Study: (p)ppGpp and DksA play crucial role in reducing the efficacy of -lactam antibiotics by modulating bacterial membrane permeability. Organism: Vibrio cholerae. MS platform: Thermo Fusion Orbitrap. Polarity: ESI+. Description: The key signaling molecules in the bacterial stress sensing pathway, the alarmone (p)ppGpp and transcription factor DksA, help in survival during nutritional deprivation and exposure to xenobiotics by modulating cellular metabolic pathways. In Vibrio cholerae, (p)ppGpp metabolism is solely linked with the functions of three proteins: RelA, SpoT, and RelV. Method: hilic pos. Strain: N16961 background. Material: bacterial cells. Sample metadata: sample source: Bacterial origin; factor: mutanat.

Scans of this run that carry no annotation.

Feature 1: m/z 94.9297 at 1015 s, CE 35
m/z | rel_int
72.488 | 100

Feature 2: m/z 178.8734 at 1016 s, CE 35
m/z | rel_int
64.925 | 54
89.026 | 53
137.179 | 53
139.027 | 57
168.083 | 54
171.212 | 53
178.874 | 100

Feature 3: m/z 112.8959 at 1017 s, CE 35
m/z | rel_int
54.907 | 33
56.050 | 45
70.065 | 53
112.896 | 100

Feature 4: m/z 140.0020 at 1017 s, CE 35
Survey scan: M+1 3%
m/z | rel_int
69.034 | 100
102.016 | 18
116.986 | 19
127.945 | 21

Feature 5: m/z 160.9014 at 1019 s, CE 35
m/z | rel_int
97.122 | 35
98.127 | 33
103.026 | 36
160.902 | 100

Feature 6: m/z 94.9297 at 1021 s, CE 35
m/z | rel_int
60.467 | 51
62.176 | 54
63.489 | 52
65.219 | 49
69.181 | 45
75.779 | 60
94.930 | 100

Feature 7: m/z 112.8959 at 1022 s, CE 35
m/z | rel_int
53.036 | 71
112.896 | 100

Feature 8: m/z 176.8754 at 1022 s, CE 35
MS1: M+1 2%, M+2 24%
m/z | rel_int
55.477 | 12
66.466 | 11
97.394 | 11
98.976 | 18
114.742 | 13
118.077 | 11
173.547 | 25
176.876 | 100

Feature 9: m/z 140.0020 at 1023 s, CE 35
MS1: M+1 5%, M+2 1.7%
m/z | rel_int
57.997 | 13
65.912 | 11
69.034 | 100
83.050 | 11

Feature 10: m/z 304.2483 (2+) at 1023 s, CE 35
m/z | rel_int
55.054 | 3
61.216 | 2
67.168 | 2
69.070 | 64
71.049 | 3
74.441 | 2
74.678 | 2
77.520 | 2
80.593 | 2
83.804 | 2
109.266 | 2
111.117 | 100
112.896 | 4
114.893 | 3
138.401 | 2
140.148 | 2
142.606 | 2
143.511 | 2
165.736 | 2
167.843 | 2
173.536 | 4
180.778 | 2
196.893 | 2
199.170 | 23
202.431 | 2
206.229 | 2
430.732 | 2

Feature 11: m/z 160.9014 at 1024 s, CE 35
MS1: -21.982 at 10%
m/z | rel_int
56.985 | 64
68.000 | 68
79.914 | 71
83.092 | 58
87.045 | 80
114.983 | 63
160.902 | 100

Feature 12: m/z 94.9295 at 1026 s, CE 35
m/z | rel_int
52.010 | 63
78.019 | 57
86.107 | 65
94.930 | 100

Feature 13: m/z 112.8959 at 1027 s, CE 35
m/z | rel_int
50.068 | 34
101.084 | 33
112.896 | 100

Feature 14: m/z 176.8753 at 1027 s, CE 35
m/z | rel_int
54.520 | 13
54.522 | 12
60.329 | 13
72.715 | 12
72.834 | 12
73.539 | 13
75.632 | 13
76.389 | 12
78.321 | 11
85.421 | 11
86.229 | 12
100.694 | 11
102.911 | 12
121.077 | 13
174.380 | 12
176.876 | 100

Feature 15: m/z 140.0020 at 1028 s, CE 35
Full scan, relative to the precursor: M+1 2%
m/z | rel_int
69.034 | 100
94.065 | 13

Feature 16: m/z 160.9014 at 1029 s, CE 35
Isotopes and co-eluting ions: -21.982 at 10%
m/z | rel_int
55.262 | 50
60.111 | 52
62.402 | 56
64.917 | 45
70.580 | 51
73.241 | 50
86.643 | 45
91.758 | 43
116.629 | 50
124.538 | 43
146.129 | 48
160.902 | 100

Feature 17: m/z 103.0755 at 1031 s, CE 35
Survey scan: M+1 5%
m/z | rel_int
84.656 | 100

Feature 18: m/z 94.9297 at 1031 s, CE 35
m/z | rel_int
62.649 | 59
69.183 | 56
75.308 | 62
94.930 | 100

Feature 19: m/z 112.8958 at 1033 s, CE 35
m/z | rel_int
53.721 | 36
54.272 | 41
72.469 | 37
97.065 | 37
112.896 | 100

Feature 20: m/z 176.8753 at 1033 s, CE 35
m/z | rel_int
55.474 | 15
91.144 | 17
98.976 | 14
132.071 | 15
176.876 | 100

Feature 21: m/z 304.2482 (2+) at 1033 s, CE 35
m/z | rel_int
55.054 | 3
56.270 | 2
69.070 | 65
72.170 | 2
78.061 | 2
79.420 | 2
83.086 | 2
89.060 | 2
104.874 | 2
111.117 | 100
112.896 | 7
114.893 | 4
128.397 | 2
161.839 | 2
199.170 | 24
289.913 | 2

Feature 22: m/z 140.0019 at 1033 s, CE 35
m/z | rel_int
69.034 | 100
81.032 | 13
91.054 | 14

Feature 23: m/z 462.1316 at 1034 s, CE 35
m/z | rel_int
61.011 | 2
73.047 | 67
75.027 | 2
91.058 | 35
149.045 | 33
167.056 | 23
176.876 | 1
209.012 | 2
223.064 | 2
225.044 | 17
227.023 | 4
285.011 | 2
299.062 | 1
324.988 | 12
341.019 | 21
342.998 | 8
359.030 | 100
360.030 | 2
429.090 | 67
430.090 | 1
445.122 | 19

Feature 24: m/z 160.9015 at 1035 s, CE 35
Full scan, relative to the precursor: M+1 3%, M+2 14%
m/z | rel_int
65.955 | 61
73.090 | 60
132.033 | 61
160.902 | 100

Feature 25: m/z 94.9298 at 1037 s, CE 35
m/z | rel_int
60.018 | 66
87.018 | 70
94.930 | 100

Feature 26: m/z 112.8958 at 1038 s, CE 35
m/z | rel_int
50.790 | 44
54.689 | 44
57.213 | 45
67.065 | 54
77.378 | 47
112.896 | 100

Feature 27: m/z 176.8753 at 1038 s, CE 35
m/z | rel_int
63.039 | 12
98.976 | 13
101.060 | 14
111.079 | 14
114.878 | 11
154.028 | 12
176.876 | 100

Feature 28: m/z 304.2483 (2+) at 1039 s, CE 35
m/z | rel_int
50.189 | 2
56.015 | 2
56.509 | 2
69.070 | 55
109.984 | 2
110.880 | 2
111.117 | 100
112.896 | 7
114.893 | 3
132.105 | 2
156.773 | 2
173.546 | 5
199.170 | 18
255.505 | 2
261.653 | 2
310.458 | 2
368.468 | 2
411.547 | 2
417.448 | 2
478.495 | 2
566.057 | 2
584.136 | 2

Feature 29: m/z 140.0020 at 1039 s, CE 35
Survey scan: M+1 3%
m/z | rel_int
69.034 | 100
119.079 | 12
128.932 | 13

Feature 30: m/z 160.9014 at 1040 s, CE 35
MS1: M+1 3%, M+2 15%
m/z | rel_int
104.417 | 46
126.218 | 45
130.368 | 47
139.121 | 43
145.558 | 49
154.706 | 46
160.902 | 100

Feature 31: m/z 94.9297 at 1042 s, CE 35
m/z | rel_int
56.000 | 100

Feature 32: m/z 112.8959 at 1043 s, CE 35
m/z | rel_int
51.687 | 34
52.332 | 38
57.393 | 40
70.373 | 36
89.394 | 37
112.896 | 100

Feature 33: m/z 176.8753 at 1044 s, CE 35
m/z | rel_int
57.897 | 10
98.976 | 12
103.078 | 12
150.169 | 11
176.876 | 100

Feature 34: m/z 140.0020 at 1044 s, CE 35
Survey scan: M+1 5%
m/z | rel_int
69.034 | 100
70.037 | 12

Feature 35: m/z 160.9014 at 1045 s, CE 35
m/z | rel_int
63.066 | 45
80.320 | 45
91.346 | 40
99.517 | 44
141.641 | 42
145.592 | 45
160.902 | 100

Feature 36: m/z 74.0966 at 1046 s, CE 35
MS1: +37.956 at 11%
m/z | rel_int
59.741 | 13
74.097 | 100

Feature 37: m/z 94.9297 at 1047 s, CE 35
m/z | rel_int
60.460 | 93
61.386 | 74
64.502 | 85
65.384 | 81
70.867 | 100

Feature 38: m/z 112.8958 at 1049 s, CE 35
m/z | rel_int
53.021 | 29
67.055 | 35
112.896 | 100

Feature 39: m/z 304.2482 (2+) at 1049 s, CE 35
m/z | rel_int
52.255 | 2
55.054 | 4
57.898 | 3
69.070 | 67
75.622 | 2
83.086 | 2
83.450 | 2
111.117 | 100
112.896 | 5
114.894 | 4
123.512 | 2
150.976 | 2
159.047 | 3
175.134 | 2
179.483 | 2
199.170 | 29
318.738 | 3
372.272 | 2
528.867 | 2

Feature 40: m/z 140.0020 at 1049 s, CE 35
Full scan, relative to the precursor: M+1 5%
m/z | rel_int
62.916 | 14
69.034 | 100
82.923 | 13
124.952 | 12
